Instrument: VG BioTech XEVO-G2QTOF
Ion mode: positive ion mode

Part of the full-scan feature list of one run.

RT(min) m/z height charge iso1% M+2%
4.57 301.071 9.8e2 - - -
4.58 159.067 5.9e2 - - -
4.58 579.195 3.5e2 - - -
4.58 636.235 4.1e2 - - -
4.58 110.021 3.5e2 - - -
4.58 536.111 5.3e2 - - -
4.58 649.229 4.9e2 - - -
4.59 112.019 3.7e2 - - -
4.59 465.140 4.2e2 - - -
4.59 128.950 3.4e2 - - -
4.59 705.236 5.8e2 - - -
4.60 465.116 5.0e2 - - -
4.60 159.065 7.0e2 - - -
4.60 650.234 4.6e2 - - -
4.60 209.158 3.5e2 - - -
4.61 433.107 5.4e2 - - -
4.61 130.967 4.4e2 - - -
4.61 834.254 5.0e2 - - -
4.61 159.062 4.3e2 - - -
4.62 834.283 6.4e2 - - -
4.62 191.142 5.1e2 - - -
4.62 236.144 3.6e2 - - -
4.62 449.095 3.4e2 - - -
4.62 449.118 4.8e2 - - -
4.62 209.153 3.6e2 - - -
4.63 119.086 7.4e2 - - -
4.63 423.111 4.0e2 - - -
4.64 233.118 5.3e2 - - -
4.64 169.977 3.9e2 - - -
4.64 650.236 3.7e2 - - -
4.64 630.194 4.6e2 - - -
4.64 465.187 4.3e2 - - -
4.64 650.205 3.6e2 - - -
4.64 215.107 4.0e2 - - -
4.64 605.255 3.9e2 - - -
4.65 110.019 5.0e2 - - -
4.65 464.121 3.8e2 - - -
4.65 777.258 3.8e2 - - -
4.65 423.101 5.4e2 - - -
4.65 251.125 5.0e2 - - -
4.65 635.226 3.9e2 - - -
4.65 631.199 3.9e2 - - -
4.66 457.210 3.8e2 - - -
4.66 650.241 3.7e2 - - -
4.66 423.107 3.9e2 - - -
4.66 604.249 9.6e2 - - -
4.67 630.180 5.1e2 1 40 -
4.67 649.193 4.8e2 - - -
4.67 650.229 4.5e2 - - -
4.68 111.018 5.6e2 - - -
4.68 650.213 4.3e2 - - -
4.68 535.217 6.5e2 - - -
4.68 606.271 4.2e2 - - -
4.71 834.260 4.0e2 - - -
4.71 648.283 3.4e2 - - -
4.71 616.166 6.0e2 - - -
4.71 514.283 4.9e2 - - -
4.71 545.201 3.9e2 - - -
4.71 625.158 3.8e2 - - -
4.71 545.207 5.7e2 - - -
4.71 535.210 5.4e2 - - -
4.71 620.255 3.8e2 - - -
4.71 545.187 3.4e2 - - -
4.72 527.202 3.6e2 - - -
4.72 163.038 4.7e2 - - -
4.72 819.270 4.6e2 1 45 -
4.72 616.178 3.7e2 - - -
4.73 636.237 3.8e2 - - -
4.73 527.190 5.0e2 - - -
4.73 630.200 5.3e2 - - -
4.73 130.965 4.6e2 - - -
4.73 834.274 5.2e2 1 44 -
4.73 209.149 4.9e2 - - -
4.73 175.149 4.9e2 1 20 -
4.73 169.975 4.1e2 - - -
4.74 620.249 4.3e2 1 65 -
4.74 527.195 4.0e2 - - -
4.74 439.198 5.2e2 - - -
4.74 565.213 1.0e3 - - -
4.74 457.208 9.0e2 - - -
4.74 209.153 6.1e2 - - -
4.74 133.101 4.2e2 - - -
4.74 705.241 4.1e2 - - -
4.75 630.191 4.0e2 - - -
4.75 112.017 3.9e2 - - -
4.75 449.105 6.8e2 - - -
4.75 457.199 6.5e2 - - -
4.75 163.039 4.2e2 - - -
4.75 566.212 3.7e2 - - -
4.75 643.156 3.6e2 - - -
4.76 620.263 3.8e2 - - -
4.76 128.950 3.4e2 - - -
4.76 633.208 3.6e2 - - -
4.76 633.232 5.0e2 - - -
4.76 449.116 4.7e2 - - -
4.77 130.968 4.0e2 - - -
4.77 427.163 3.8e2 - - -
4.78 163.035 4.4e2 - - -
4.78 820.274 6.4e2 1 47 -
4.79 169.977 3.8e2 - - -
4.79 158.960 1.0e3 - - -
4.79 762.273 4.5e2 - - -
4.79 652.225 3.7e2 - - -
4.79 819.309 7.3e2 - - -
4.79 662.265 6.8e2 - - -
4.79 651.233 6.4e2 - - -
4.79 565.230 3.5e2 - - -
4.79 449.116 3.5e2 - - -
4.79 634.238 5.8e2 - - -
4.80 130.966 3.7e2 - - -
4.80 632.229 4.1e2 - - -
4.80 186.957 3.8e2 - - -
4.80 651.205 6.0e2 - - -
4.81 762.268 8.8e2 - - -
4.81 662.280 5.2e2 - - -
4.81 820.280 3.8e2 - - -
4.81 762.251 6.1e2 - - -
4.81 449.107 5.8e2 - - -
4.81 663.245 4.7e2 - - -
4.82 209.154 4.8e2 - - -
4.82 130.966 4.8e2 - - -
4.82 158.002 4.1e2 - - -
4.83 663.259 4.4e2 - - -
4.83 691.237 4.3e2 - - -
4.83 810.333 3.9e2 - - -
4.83 563.418 4.2e2 - - -
4.83 690.252 5.7e2 - - -
4.84 163.042 4.4e2 - - -
4.84 691.226 5.1e2 - - -
4.84 207.163 4.5e2 - - -
4.84 662.281 3.5e2 - - -
4.84 112.017 4.2e2 - - -
4.85 836.289 4.5e2 - - -
4.85 761.244 4.2e2 - - -
4.85 819.266 4.0e2 - - -
4.85 691.235 5.1e2 - - -
4.85 690.241 9.7e2 - - -
4.85 835.294 9.9e2 - - -
4.86 819.296 9.1e2 - - -
4.86 650.228 5.9e2 - - -
4.86 761.272 4.2e2 - - -
4.86 207.162 4.9e2 - - -
4.87 209.155 6.0e2 1 17 -
4.87 301.625 4.9e2 - - -
4.87 835.304 3.5e2 - - -
4.87 818.294 5.8e2 - - -
4.87 630.211 4.2e2 1 41 -
4.88 818.277 8.6e2 - - -
4.88 207.066 7.4e2 - - -
4.88 651.220 4.5e2 - - -
4.88 819.262 3.5e2 - - -
4.88 553.255 3.5e2 - - -
4.88 779.259 5.0e2 - - -
4.88 111.020 8.6e2 - - -
4.88 602.246 3.7e2 - - -
4.89 163.038 5.4e2 - - -
4.89 553.245 4.0e2 - - -
4.89 207.064 6.7e2 - - -
4.89 779.269 3.6e2 - - -
4.89 163.043 3.5e2 - - -
4.90 655.176 5.4e2 - - -
4.90 360.283 3.6e2 - - -
4.90 377.293 4.9e2 1 23 -
4.90 511.192 3.6e2 - - -
4.91 483.195 7.9e2 - - -
4.91 209.152 5.0e2 - - -
4.91 483.202 9.0e2 - - -
4.91 609.177 6.9e2 - - -
4.91 377.287 4.5e2 - - -
4.91 609.164 8.0e2 - - -
4.91 655.152 7.9e2 - - -
4.91 323.258 6.4e2 - - -
4.91 656.177 4.1e2 - - -
4.91 449.103 3.5e2 - - -
4.91 305.245 4.5e2 - - -
4.91 207.068 4.1e2 - - -
4.91 421.188 5.1e2 1 23 -
4.91 449.112 3.7e2 - - -
4.92 655.180 7.3e2 - - -
4.92 133.101 5.4e2 - - -
4.92 484.276 3.8e2 - - -
4.92 128.950 3.5e2 - - -
4.92 357.262 4.2e2 - - -
4.92 321.248 3.5e2 - - -
4.92 421.182 5.0e2 - - -
4.92 581.212 3.8e2 - - -
4.93 648.226 1.0e3 - - -
4.93 323.263 4.9e2 - - -
4.93 618.243 4.4e2 1 41 -
4.93 495.164 4.4e2 - - -
4.94 339.253 6.2e2 - - -
4.94 620.267 5.3e2 - - -
4.94 440.193 3.7e2 - - -
4.95 439.200 9.5e2 - - -
4.95 186.956 3.8e2 - - -
4.96 163.039 5.2e2 - - -
4.96 191.149 4.7e2 - - -
4.97 648.199 4.3e2 - - -
4.97 834.277 1.0e3 - - -
4.97 630.276 4.7e2 - - -
4.97 621.256 9.7e2 - - -
4.98 111.020 8.7e2 - - -
4.98 449.109 4.9e2 - - -
4.98 112.019 4.1e2 - - -
4.99 345.302 3.7e2 - - -
4.99 112.017 4.6e2 - - -
4.99 627.169 4.3e2 - - -
5.00 169.977 4.2e2 - - -
5.01 620.266 4.3e2 - - -
5.03 627.179 7.2e2 - - -
5.03 171.149 3.8e2 - - -
5.04 158.964 5.4e2 - - -
5.04 586.249 3.8e2 - - -
5.04 529.204 7.3e2 1 18 -
5.05 511.188 4.6e2 - - -
5.05 529.193 8.9e2 - - -
5.05 357.262 3.6e2 - - -
5.05 763.122 3.5e2 - - -
5.05 481.184 5.5e2 - - -
5.05 628.169 3.6e2 - - -
5.06 1170.350 6.2e2 - - -
5.06 763.139 4.8e2 - - -
5.06 321.243 4.1e2 - - -
5.06 586.244 3.6e2 - - -
5.06 547.207 4.6e2 - - -
5.06 449.104 3.7e2 - - -
5.06 546.224 3.6e2 - - -
5.06 761.137 4.7e2 - - -
5.06 339.254 4.4e2 - - -
5.07 648.181 4.9e2 1 33 -
5.07 1169.355 1.0e3 1 36 -
5.07 725.370 5.8e2 - - -
5.07 1251.329 4.8e2 - - -
5.07 1151.373 4.4e2 - - -
5.07 1151.328 8.3e2 - - -
5.07 581.211 3.9e2 - - -
5.07 547.213 3.7e2 - - -
5.07 1170.369 5.6e2 - - -
5.08 1152.353 8.3e2 1 43 21
5.08 1152.380 3.7e2 - - -
5.08 589.141 5.8e2 - - -
5.08 546.198 5.6e2 - - -
5.08 666.192 5.2e2 - - -
5.08 1169.369 8.6e2 - - -
5.08 1250.300 4.9e2 - - -
5.08 225.148 3.7e2 - - -
5.08 763.141 3.5e2 1 66 72
5.09 481.188 5.5e2 - - -
5.09 546.217 6.4e2 - - -
5.09 511.196 5.9e2 - - -
5.09 441.301 3.5e2 1 37 -
5.10 761.127 3.6e2 - - -
5.10 209.151 3.4e2 - - -
5.11 1256.374 9.0e2 - - -
5.11 627.175 5.5e2 - - -
5.11 497.219 3.8e2 - - -
5.11 627.150 5.4e2 - - -
5.11 529.197 3.9e2 - - -
5.11 626.151 7.1e2 - - -
5.12 163.037 4.5e2 - - -
5.12 449.115 3.6e2 - - -
5.12 510.191 7.7e2 - - -
5.12 1257.355 3.5e2 - - -
5.12 1256.367 6.0e2 - - -
5.12 635.228 4.3e2 - - -
5.12 610.163 3.4e2 - - -
5.12 595.179 3.7e2 1 22 -
5.13 614.222 5.4e2 - - -
5.13 609.167 5.2e2 - - -
5.13 191.138 4.4e2 - - -
5.13 648.189 4.8e2 - - -
5.14 111.020 6.7e2 - - -
5.14 626.177 4.3e2 - - -
5.15 634.245 3.4e2 - - -
5.15 615.211 3.4e2 - - -
5.15 589.144 6.8e2 - - -
5.15 528.191 4.1e2 - - -
5.15 307.261 3.7e2 - - -
5.15 254.155 4.1e2 - - -
5.15 595.196 3.6e2 - - -
5.16 818.308 3.6e2 - - -
5.16 609.158 8.6e2 - - -
5.16 819.286 5.9e2 - - -
5.16 163.039 4.4e2 - - -
5.16 511.200 4.2e2 - - -
5.17 663.124 3.5e2 - - -
5.18 537.208 5.1e2 - - -
5.18 362.096 3.4e2 - - -
5.18 314.142 3.8e2 - - -
5.18 590.138 5.9e2 - - -
5.18 819.275 4.3e2 - - -
5.18 1017.351 4.8e2 - - -
5.18 642.182 5.6e2 - - -
5.19 642.190 7.2e2 1 40 -
5.19 608.133 3.8e2 - - -
5.19 537.218 7.9e2 - - -
5.19 649.191 6.0e2 - - -
5.19 663.127 3.6e2 - - -
5.19 649.164 5.0e2 1 58 -
5.19 633.209 6.8e2 - - -
5.19 646.259 4.1e2 - - -
5.20 439.285 5.0e2 - - -
5.20 625.155 3.5e2 - - -
5.20 361.095 8.9e2 - - -
5.20 565.205 3.8e2 - - -
5.23 648.203 4.2e2 - - -
5.23 130.967 3.8e2 - - -
5.23 158.961 1.0e3 - - -
5.23 169.976 3.8e2 - - -
5.24 112.017 3.6e2 - - -
5.24 648.186 3.4e2 - - -
5.24 611.184 4.1e2 - - -
5.25 597.211 7.2e2 - - -
5.25 529.195 3.8e2 - - -
5.25 608.138 8.5e2 - - -
5.25 163.035 3.5e2 - - -
5.26 494.183 3.8e2 - - -
5.26 111.020 5.5e2 - - -
5.26 1138.383 3.6e2 - - -
5.26 512.206 9.3e2 - - -
5.26 1138.344 5.2e2 - - -
5.26 690.236 4.9e2 - - -
5.26 636.316 5.9e2 - - -
5.26 690.229 5.4e2 - - -
5.26 636.328 5.8e2 - - -
5.27 491.169 6.8e2 - - -
5.27 591.092 4.3e2 - - -
5.27 763.273 6.6e2 - - -
5.27 225.148 3.7e2 - - -
5.28 1140.376 3.5e2 1 49 -
5.28 632.177 3.4e2 - - -
5.28 1139.342 9.5e2 - - -
5.28 747.129 4.6e2 - - -
5.28 1040.398 3.8e2 - - -
5.28 636.305 3.5e2 - - -
5.28 573.142 5.5e2 - - -
5.28 818.280 7.4e2 - - -
5.28 449.195 5.8e2 - - -
5.28 163.041 4.3e2 - - -
5.28 1119.370 4.1e2 - - -
5.29 611.191 5.9e2 - - -
5.29 1217.349 5.9e2 - - -
5.29 597.182 5.4e2 - - -
5.29 818.294 4.9e2 - - -
5.29 491.173 3.5e2 - - -
5.29 467.163 4.3e2 - - -
5.29 1140.360 7.3e2 1 26 -
5.29 594.140 5.0e2 - - -
5.29 761.274 9.3e2 - - -
5.30 484.215 8.7e2 - - -
5.30 1119.347 8.1e2 1 71 -
5.30 818.269 6.0e2 1 39 -
5.30 1140.342 5.2e2 1 36 -
5.30 1219.311 4.0e2 - - -
5.30 1218.357 3.6e2 - - -
5.30 495.193 5.6e2 - - -
5.30 612.169 3.6e2 - - -
5.30 466.185 7.0e2 - - -
5.30 533.276 4.6e2 - - -
5.31 467.171 6.1e2 - - -
5.31 607.157 5.2e2 - - -
5.31 1219.338 4.5e2 1 31 -
5.31 475.175 5.8e2 1 47 -
5.31 465.207 9.2e2 - - -
5.31 1039.398 5.6e2 - - -
5.31 1217.361 4.9e2 - - -
5.31 647.108 3.5e2 - - -
5.31 529.220 7.7e2 - - -
5.31 1218.308 5.1e2 - - -
5.31 1217.283 5.0e2 - - -
5.31 533.266 4.7e2 - - -
5.31 1119.383 4.6e2 - - -
5.31 495.180 4.1e2 - - -
5.32 1140.358 6.1e2 - - -
5.32 704.107 3.5e2 - - -
5.32 761.251 3.8e2 - - -
5.32 513.205 7.3e2 - - -
5.32 747.140 5.8e2 - - -
5.32 573.151 4.6e2 - - -
5.32 466.195 9.1e2 - - -
5.32 573.143 7.7e2 - - -
5.32 1140.377 6.0e2 1 31 -
5.32 1218.357 3.8e2 - - -
5.32 1119.356 1.0e3 1 42 21
5.32 610.720 4.4e2 - - -
5.32 428.191 3.6e2 - - -
5.33 510.195 4.2e2 - - -
5.33 513.197 4.3e2 - - -
5.33 612.276 3.5e2 - - -
5.33 552.244 5.5e2 - - -
5.34 163.039 4.2e2 - - -
5.34 1219.315 3.6e2 - - -
5.34 631.265 5.0e2 - - -
5.34 738.364 3.8e2 - - -
5.34 125.058 3.6e2 - - -
5.34 435.255 3.5e2 - - -
5.34 202.118 4.1e2 - - -
5.35 631.286 6.6e2 1 26 -
5.35 1139.391 4.8e2 - - -
5.35 719.326 4.5e2 - - -
